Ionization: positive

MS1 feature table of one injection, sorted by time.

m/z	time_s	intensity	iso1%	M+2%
105.969	115	5.1e0	-	-
117.933	116	1.4e1	-	-
298.088	117	1.8e1	-	-
161.972	117	1.5e1	-	-
113.938	118	1.0e1	-	-
313.906	118	9.1e0	-	-
118.956	118	6.1e0	-	-
296.854	119	5.1e0	-	-
133.977	120	2.4e1	-	-
178.992	121	1.3e1	-	-
300.860	121	1.2e1	-	-
335.819	121	4.1e0	-	-
158.000	122	1.2e1	-	-
101.098	122	9.1e0	-	-
383.845	123	1.5e1	-	-
382.837	124	1.9e1	-	-
156.964	124	1.4e1	-	-
112.956	127	1.9e1	-	-
103.963	127	1.4e1	-	-
153.959	127	1.3e1	-	-
272.875	127	1.2e1	-	-
517.743	128	6.8e0	-	-
110.974	130	1.3e1	-	-
109.968	130	1.1e1	-	-
297.868	130	1.0e1	-	-
293.888	130	7.0e0	-	-
683.621	130	3.0e0	-	-
178.991	131	1.2e1	-	-
260.884	131	1.1e1	-	-
281.052	132	2.3e1	-	-
108.963	132	1.6e1	-	-
211.424	132	6.1e0	-	-
102.091	132	5.1e0	-	-
124.956	133	1.5e1	-	-
155.004	133	1.1e1	-	-
241.881	133	5.1e0	-	-
382.842	134	2.1e1	-	-
383.836	134	1.9e1	-	-
109.514	134	4.1e0	-	-
142.963	135	1.5e1	-	-
